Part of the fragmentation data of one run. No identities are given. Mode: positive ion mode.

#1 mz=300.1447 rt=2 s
mass	int
145.9843	119
209.2058	154
240.2843	383
254.2489	149
264.2384	274
282.2085	292
283.2143	830
284.1988	165
286.3342	122
300.1442	999

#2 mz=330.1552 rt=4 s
mass	int
145.0557	158
165.0206	58
186.0795	391
207.0075	999
258.1632	141
272.0804	66
302.8473	164
312.0152	125
313.1324	141
320.8579	124

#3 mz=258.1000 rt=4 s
mass	int
116.1101	57
183.0777	68
186.0103	123
189.8777	57
205.1219	40
217.0043	136
230.0845	76
240.0030	670
240.9910	999
241.9598	48

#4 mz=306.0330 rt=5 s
mass	int
120.9822	128
138.9929	358
148.9886	91
226.8858	12
237.9101	6
247.9792	11
265.9908	75
275.9862	19
288.0233	16
306.0331	999

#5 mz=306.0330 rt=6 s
mass	int
236.2747	260
242.8901	312
247.9300	235
260.7944	263
268.0622	317
269.9365	232
278.3484	219
279.0508	891
288.2177	848
289.1978	999

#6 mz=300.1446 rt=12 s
mass	int
79.1141	69
163.0466	47
165.0319	114
188.2028	79
200.0908	42
206.1093	56
228.1570	43
242.2246	233
282.1993	467
283.2074	999

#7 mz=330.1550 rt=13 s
mass	int
145.0699	133
186.0392	519
207.1030	999
272.2514	181
288.9745	53
302.9981	119
311.3504	64
312.2019	89
313.1478	176
320.8600	81

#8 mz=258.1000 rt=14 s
mass	int
128.9933	203
151.0859	430
186.0753	120
213.1476	223
214.8289	152
216.0655	143
222.1058	120
223.1808	193
240.1517	897
241.1128	999

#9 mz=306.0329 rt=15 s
mass	int
120.9822	135
121.9661	5
138.9929	340
148.9886	94
226.8863	13
247.9794	15
265.9908	80
275.9862	19
288.0230	16
306.0332	999

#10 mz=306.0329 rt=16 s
mass	int
112.9656	135
220.9642	244
223.0837	162
242.9861	209
246.9083	135
269.9615	140
271.0839	141
278.9446	999
287.9715	591
289.0089	368

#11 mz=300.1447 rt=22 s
mass	int
94.1034	142
142.9459	133
163.1302	60
168.0680	176
197.1879	90
225.9292	115
264.2726	141
265.0309	157
281.1682	93
283.0966	999

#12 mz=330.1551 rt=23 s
mass	int
145.0469	151
186.0970	446
207.1887	999
258.0599	82
272.1600	83
302.8221	193
311.2664	85
312.1834	79
313.1689	151
320.8164	79

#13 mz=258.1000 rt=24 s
mass	int
185.9318	111
197.9145	134
199.0844	122
212.2236	330
215.1891	142
222.8845	193
230.9960	82
239.2846	209
240.2271	731
241.1644	999

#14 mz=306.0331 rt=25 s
mass	int
120.9823	132
138.9930	350
148.9887	95
226.8860	13
247.9795	16
265.9910	70
275.9868	19
288.0228	17
306.0333	999

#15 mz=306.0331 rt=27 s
mass	int
151.0850	121
188.0482	116
248.0553	183
249.1265	128
265.0033	201
267.9451	211
271.0004	180
278.9523	999
288.1288	715
289.0642	809

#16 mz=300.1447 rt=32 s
mass	int
114.0232	106
143.0322	156
209.1384	186
240.0918	462
254.0084	107
255.1362	96
264.1770	179
282.2967	905
283.1019	999
289.8964	118

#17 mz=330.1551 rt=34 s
mass	int
145.1089	104
186.0557	348
186.9842	52
207.0378	999
270.0136	62
272.3119	108
302.7727	95
312.3174	78
313.2043	121
320.7987	96

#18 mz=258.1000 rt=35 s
mass	int
186.0124	657
198.9537	117
200.0625	337
220.2616	145
223.1574	385
226.2584	116
230.1327	154
240.1382	804
241.1823	999
241.9004	160

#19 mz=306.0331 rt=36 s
mass	int
120.9823	128
138.9930	349
148.9887	95
226.8865	8
237.9101	6
247.9792	14
265.9911	73
275.9866	18
288.0230	20
306.0334	999

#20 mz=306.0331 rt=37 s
mass	int
209.9324	124
247.1109	315
263.9130	146
268.7909	116
278.1736	196
278.9800	999
287.1995	177
288.0985	544
289.1543	733
289.8213	200

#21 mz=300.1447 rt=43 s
mass	int
168.0962	136
169.1682	155
189.1952	140
208.1305	197
237.0197	247
238.1405	119
242.2573	121
270.1130	119
282.2119	950
283.1583	999

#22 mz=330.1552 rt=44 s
mass	int
145.1380	165
186.0392	392
207.1182	999
255.9941	61
258.1684	58
270.1834	63
272.2170	63
303.0356	238
312.1815	164
313.2576	227

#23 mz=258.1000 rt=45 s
mass	int
144.0752	176
160.0830	324
168.0268	371
196.0791	152
198.1753	323
216.0679	323
229.9327	144
239.2507	261
240.2480	728
241.1482	999

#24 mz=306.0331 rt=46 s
mass	int
120.9822	120
138.9929	339
148.9886	93
226.8860	15
237.9094	6
247.9795	14
265.9908	72
275.9865	19
288.0223	19
306.0331	999

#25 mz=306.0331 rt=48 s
mass	int
169.1050	273
170.9789	234
247.0345	253
247.9575	320
263.0844	294
271.1634	232
278.9811	876
287.2710	395
288.2184	999
289.1751	992

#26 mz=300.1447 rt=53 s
mass	int
168.0705	187
210.8824	147
215.1089	171
226.0260	95
254.0004	252
258.1807	137
259.0049	84
265.2171	650
282.1954	999
283.1833	979

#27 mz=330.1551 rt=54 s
mass	int
73.0191	34
145.1115	88
185.9977	253
207.1689	999
245.0984	48
258.1829	84
302.7488	172
312.3104	96
313.3015	172
320.9272	84

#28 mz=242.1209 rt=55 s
mass	int
142.1461	102
180.9753	171
182.1429	452
182.8499	195
196.1839	105
200.0602	195
200.9410	216
214.1271	167
224.2731	999
225.1229	414

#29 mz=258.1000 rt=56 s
mass	int
104.1104	63
111.1018	87
112.1463	82
155.1874	63
180.0467	115
183.0958	99
223.1689	154
229.2421	92
240.2437	279
241.1532	999

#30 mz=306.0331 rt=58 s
mass	int
120.9822	128
121.9663	5
138.9930	351
148.9886	100
226.8859	11
247.9791	13
265.9909	77
275.9867	19
288.0229	17
306.0333	999

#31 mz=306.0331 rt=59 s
mass	int
162.1666	192
186.1539	162
227.1487	244
248.0672	225
262.8453	152
264.2194	155
279.0024	684
287.2616	395
288.0861	999
288.9369	501

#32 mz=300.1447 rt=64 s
mass	int
106.0913	59
113.0335	63
180.9947	80
240.2528	88
241.2885	186
242.0782	121
258.0697	61
272.1776	120
282.1664	327
283.1114	999

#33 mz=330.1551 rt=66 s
mass	int
145.0133	120
185.9725	334
207.0860	999
258.1290	59
269.8665	66
272.2108	61
295.2201	57
302.8808	119
312.2499	74
313.1774	153

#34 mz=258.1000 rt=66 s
mass	int
155.9443	97
164.0224	114
185.7799	205
198.0669	221
212.2072	105
216.0975	179
217.1726	205
239.1006	182
240.1127	999
241.1117	893

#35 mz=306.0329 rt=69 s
mass	int
120.9822	129
138.9929	364
148.9886	98
226.8862	12
247.9796	13
265.9908	82
275.9868	18
288.0227	16
306.0332	999

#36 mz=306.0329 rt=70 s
mass	int
180.1574	270
218.0379	139
224.9785	150
243.1003	160
260.1264	155
269.9231	203
278.8778	999
287.2732	321
288.2196	431
289.2419	866

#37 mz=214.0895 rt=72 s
mass	int
89.1130	161
112.1054	131
137.1303	99
140.0019	150
154.0984	114
179.1308	109
180.1712	138
186.1373	337
196.1877	492
197.1643	999

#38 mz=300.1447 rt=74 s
mass	int
168.0834	122
212.1621	73
215.1074	79
242.1318	145
254.1794	104
258.3159	139
265.1549	159
273.1069	68
282.3170	909
283.0369	999

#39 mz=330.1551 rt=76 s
mass	int
145.0029	115
185.9861	334
187.0003	45
207.0506	999
258.0485	108
272.1827	86
302.8541	147
312.1285	80
313.1263	201
320.9021	71

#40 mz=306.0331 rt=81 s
mass	int
120.9822	130
138.9929	347
148.9886	95
226.8859	13
247.9789	13
265.9907	76
275.9865	22
288.0226	14
306.0331	999

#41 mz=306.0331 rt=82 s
mass	int
120.9759	342
169.0231	196
200.2506	202
246.8754	261
264.1005	149
267.9584	176
271.0917	189
279.0002	710
288.2366	999
289.2419	304

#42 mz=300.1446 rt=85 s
mass	int
99.0757	175
137.1554	238
168.1146	146
180.8727	117
240.1491	292
254.2957	275
258.2126	146
264.2444	93
282.2117	999
283.1253	454

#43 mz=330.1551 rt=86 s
mass	int
145.0337	113
185.9736	267
207.1809	999
258.0975	101
272.2256	122
302.9099	159
312.0034	151
313.1363	152
320.9678	85
330.1554	146

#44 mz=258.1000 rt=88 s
mass	int
127.9555	92
155.0682	78
185.9967	85
198.0647	95
201.0868	116
212.1196	71
223.1116	74
230.0896	128
239.9735	287
240.9906	999

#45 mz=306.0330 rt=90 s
mass	int
120.9822	127
138.9929	362
148.9886	99
226.8865	14
247.9791	15
265.9909	74
275.9862	21
288.0229	16
306.0332	999

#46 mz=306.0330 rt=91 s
mass	int
119.0451	70
137.0460	59
169.0873	59
221.2077	45
245.2438	99
248.0521	72
269.9123	99
279.0354	999
288.2672	379
289.1370	259

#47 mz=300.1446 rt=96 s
mass	int
127.0366	77
200.2258	93
209.2068	94
240.1669	109
240.9115	156
247.1449	88
254.1427	71
264.2849	64
269.1353	146
283.1164	999

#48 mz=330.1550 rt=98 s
mass	int
124.0135	69
145.0885	111
186.0113	356
207.0411	999
258.1299	78
295.1013	57
302.7924	172
312.2899	81
313.1548	100
320.9240	46

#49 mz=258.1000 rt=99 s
mass	int
127.1487	154
145.0626	159
182.0164	277
186.0193	196
198.0979	158
198.9610	149
212.9407	162
239.2339	182
240.2788	999
241.2531	583

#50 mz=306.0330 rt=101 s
mass	int
120.9821	132
138.9929	346
148.9885	99
226.8860	14
247.9785	11
265.9907	73
275.9862	23
288.0228	18
306.0330	999

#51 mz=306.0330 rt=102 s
mass	int
120.8656	116
123.0822	194
148.1060	123
237.9547	189
242.9075	166
260.0869	124
270.2295	139
279.0076	999
288.2157	375
289.1818	522

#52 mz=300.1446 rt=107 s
mass	int
72.1004	131
158.9993	220
171.1097	76
240.0318	353
240.9355	227
258.0105	206
264.2808	124
265.1746	127
282.1632	999
283.1304	661

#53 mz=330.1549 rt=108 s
mass	int
144.9925	97
185.9633	264
207.0975	999
244.9852	50
258.0550	79
272.1496	100
295.0880	40
302.7292	192
312.1242	69
313.1043	149

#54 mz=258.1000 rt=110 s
mass	int
135.0266	44
186.2028	77
194.0848	46
197.9006	69
198.9362	110
211.0436	62
223.0250	65
239.2288	87
240.1522	319
241.0833	999

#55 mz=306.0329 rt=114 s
mass	int
120.9822	127
138.9929	341
148.9886	94
226.8860	16
237.9107	6
247.9790	13
265.9908	76
275.9863	20
288.0229	19
306.0332	999

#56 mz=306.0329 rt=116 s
mass	int
185.1035	170
243.0115	209
260.2693	521
264.1046	346
270.1267	239
271.2095	269
274.2504	330
279.1216	808
288.2576	999
289.0879	582

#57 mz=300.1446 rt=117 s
mass	int
109.0107	100
167.9997	118
240.1113	82
241.1510	127
254.2552	161
255.2545	84
256.8786	79
268.0587	87
282.2256	999
283.2396	926

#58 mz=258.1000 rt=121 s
mass	int
129.0342	68
165.0542	69
182.9508	70
195.2040	118
197.8896	51
199.0117	72
216.7770	82
223.1534	64
240.2120	621
241.1541	999

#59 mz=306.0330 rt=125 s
mass	int
120.9821	126
138.9928	337
148.9885	98
237.9098	5
247.9796	11
264.0345	6
265.9906	73
275.9866	21
288.0224	17
306.0330	999

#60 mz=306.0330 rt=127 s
mass	int
182.9827	125
204.0966	113
246.1364	148
262.0705	184
264.1130	138
270.0079	119
278.1811	144
278.8862	886
288.1763	678
289.0942	999

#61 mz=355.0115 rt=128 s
mass	int
141.0913	48
239.1500	51
247.2220	218
267.2021	76
293.1093	456
294.9490	627
309.0359	999
310.0979	97
311.2151	271
337.0339	841

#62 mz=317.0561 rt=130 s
mass	int
256.2391	68
257.1080	44
271.0325	999
272.2064	45
288.9674	468
290.1795	84
293.1738	33
298.0022	39
298.9772	734
300.1387	116

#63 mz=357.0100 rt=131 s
mass	int
143.0819	15
247.0928	110
252.9978	19
267.0130	26
295.0097	13
296.9877	169
311.0033	145
316.8583	15
338.9985	16
357.0091	999

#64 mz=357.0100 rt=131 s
mass	int
247.1674	115
294.9413	425
296.9020	550
310.9853	999
312.0171	132
313.1564	222
338.2940	130
339.0023	682
340.1140	224
348.8078	135

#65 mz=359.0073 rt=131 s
mass	int
297.0863	531
299.0013	572
312.0058	139
312.9344	996
313.9908	185
314.9505	166
339.0481	219
340.2007	175
341.0163	999
342.1150	224

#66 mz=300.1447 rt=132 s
mass	int
136.1003	166
169.0706	154
182.0992	262
254.2258	184
256.0253	999
272.0847	425
274.1712	321
282.1429	899
283.2024	898
285.0956	195

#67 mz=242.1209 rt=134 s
mass	int
108.9871	74
111.1450	107
181.9723	243
196.0721	224
201.0067	65
206.0485	69
214.0786	199
223.0361	175
224.0034	999
225.1806	274

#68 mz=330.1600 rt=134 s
mass	int
186.0116	77
207.1543	300
243.0854	41
269.1082	157
271.1219	46
287.0811	999
295.2357	48
298.1923	39
312.1896	106
313.2164	134

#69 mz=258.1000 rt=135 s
mass	int
104.0126	999
111.9912	53
168.0502	56
197.9914	51
212.1287	54
214.0573	43
226.1056	78
239.2307	110
240.0869	345
241.0819	173

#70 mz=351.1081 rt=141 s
mass	int
171.1102	290
172.0599	279
210.0601	671
211.0497	999
218.1326	292
219.1375	254
304.2831	230
307.1606	242
332.2536	833
333.1635	963

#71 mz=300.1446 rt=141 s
mass	int
129.9510	52
167.9377	76
171.9897	46
226.1299	71
254.2160	130
264.2331	51
268.1282	121
270.2235	53
282.1511	333
283.0995	999

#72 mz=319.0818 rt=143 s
mass	int
163.0745	222
164.1477	123
191.0768	110
272.1060	269
273.0748	228
287.0683	124
299.2250	264
300.1772	604
301.1239	999
302.0626	949

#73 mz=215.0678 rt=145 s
mass	int
83.0623	156
96.9128	88
101.0124	240
118.9735	999
137.0219	29
164.9691	117
183.0349	32
185.0438	20
197.0730	58

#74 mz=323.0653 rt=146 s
mass	int
166.9861	14
196.9941	266
227.0114	319
245.0199	999
245.7440	15
272.9724	171
279.1025	13
291.0005	721
305.0057	434

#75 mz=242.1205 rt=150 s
mass	int
146.9657	159
160.0384	139
182.2075	126
196.0975	105
197.1671	117
207.2607	109
210.1115	103
212.8713	165
224.1232	636
225.1290	999

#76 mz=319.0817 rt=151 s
mass	int
105.0439	254
209.0576	285
237.1879	372
259.1593	435
273.1212	278
275.2395	232
283.2435	468
287.1982	232
301.2702	999
302.1069	238

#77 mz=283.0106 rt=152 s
mass	int
89.0735	657
104.9823	64
132.9783	999
175.1935	46
177.0776	909
194.9285	284
219.0576	43
221.2241	116
239.1392	137
265.1232	428

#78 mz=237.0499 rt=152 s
mass	int
104.1127	601
105.0275	134
118.9813	95
165.0838	64
176.9668	102
179.2035	159
190.9490	88
195.2078	141
205.0399	999
219.2401	613

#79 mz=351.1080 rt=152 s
mass	int
91.9247	116
104.9921	250
143.0886	163
171.1199	999
172.1233	411
186.9129	130
186.9952	322
192.0956	181
224.8103	117
334.3587	111

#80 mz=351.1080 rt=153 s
mass	int
171.0440	467
172.0801	260
210.1373	252
211.0736	368
218.1183	582
219.0773	271
268.9361	999
291.1562	443
309.0506	329
333.2767	750

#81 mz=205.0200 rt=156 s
mass	int
104.0647	59
105.1422	17
122.9756	27
134.9280	51
149.0789	267
159.0007	39
161.1478	36
163.1551	44
177.8908	44
188.1351	999

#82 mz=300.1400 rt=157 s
mass	int
136.8995	80
139.0797	128
203.2335	46
218.2727	111
218.9118	166
239.8665	46
241.0977	253
268.1812	72
281.8171	79
283.1350	999

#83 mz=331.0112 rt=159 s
mass	int
145.1045	518
186.0583	828
187.0625	57
249.0625	40
258.0981	72
331.0115	999

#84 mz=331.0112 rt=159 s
mass	int
185.9824	129
207.0730	312
208.1507	105
249.0379	525
258.0407	84
271.2233	282
286.9613	166
298.1094	87
298.9461	999
313.1622	247

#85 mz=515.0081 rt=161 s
mass	int
104.9922	332
128.9536	12
186.9955	999
268.9177	28
268.9987	475

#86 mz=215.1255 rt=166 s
mass	int
214.0901	109
214.1419	300
215.0448	6
215.0542	5
215.0648	10
215.0848	27
215.0953	23
215.1257	999
215.1688	8
215.1875	7

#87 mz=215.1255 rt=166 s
mass	int
95.0496	49
97.0737	300
101.0602	170
119.1043	999
149.1125	63
155.1812	61
165.0355	113
183.0629	263
196.9016	313
198.2269	187

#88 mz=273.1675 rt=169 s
mass	int
161.0629	405
186.0976	426
187.0743	356
198.1118	420
213.0475	273
215.2437	225
241.2277	428
245.2438	946
255.1982	999
256.1523	330

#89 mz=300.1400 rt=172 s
mass	int
101.0993	47
124.0914	45
164.9103	95
192.0024	53
239.1251	76
241.1350	767
272.1089	44
282.1239	242
283.1427	999
285.1991	42

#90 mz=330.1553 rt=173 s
mass	int
145.0466	140
186.0052	443
207.0661	999
268.2712	100
271.0524	176
272.1677	119
302.9835	123
311.1898	182
312.1552	251
313.1013	224

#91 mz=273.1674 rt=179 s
mass	int
133.0451	251
163.1478	193
197.9915	566
203.0524	250
204.9632	200
207.1471	204
215.1527	175
216.1523	175
255.2227	999
256.1283	175

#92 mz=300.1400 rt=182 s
mass	int
106.0494	57
168.1178	128
182.2031	81
241.1608	88
257.1014	177
257.9848	92
268.2487	197
277.1570	96
282.1498	430
283.1174	999

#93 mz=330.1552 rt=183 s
mass	int
186.0297	387
206.1306	59
207.0251	999
258.1078	124
269.1441	57
272.0423	76
298.1356	61
302.6680	234
312.1072	162
313.1270	212

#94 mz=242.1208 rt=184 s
mass	int
115.0932	124
142.0816	134
165.1079	199
179.2303	193
182.0260	572
184.0241	127
210.1458	356
223.1040	277
224.1180	999
225.1702	652

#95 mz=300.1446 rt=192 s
mass	int
99.0047	196
127.9257	176
137.1110	76
225.2024	79
241.2253	271
254.8569	98
265.2718	93
271.2428	116
282.3464	865
283.1057	999

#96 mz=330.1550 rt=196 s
mass	int
145.0478	127
185.9593	356
206.9879	999
269.2289	178
270.0524	469
271.0619	169
272.1634	116
298.1118	117
312.2025	271
313.1360	116

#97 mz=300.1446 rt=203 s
mass	int
151.8911	86
154.0620	88
179.9414	98
236.9391	125
258.3094	126
259.1160	149
265.2769	110
282.1037	999
283.1362	992
291.1866	85

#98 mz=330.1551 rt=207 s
mass	int
145.0904	116
186.0646	348
207.1814	999
269.2635	93
270.2030	89
271.1731	366
302.7442	100
311.2756	94
312.2346	192
313.2137	184

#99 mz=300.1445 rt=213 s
mass	int
86.0588	142
184.0254	82
223.0249	66
236.0455	72
240.1628	83
254.2130	135
268.2394	59
272.1615	84
282.0378	772
283.0229	999

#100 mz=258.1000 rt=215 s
mass	int
109.0466	91
174.1469	80
182.2223	99
198.1471	88
199.1201	78
216.0989	130
230.0594	137
234.9872	83
240.2824	581
241.2534	999

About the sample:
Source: Homo sapiens
Acquired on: LTQ Velos ETD
Sample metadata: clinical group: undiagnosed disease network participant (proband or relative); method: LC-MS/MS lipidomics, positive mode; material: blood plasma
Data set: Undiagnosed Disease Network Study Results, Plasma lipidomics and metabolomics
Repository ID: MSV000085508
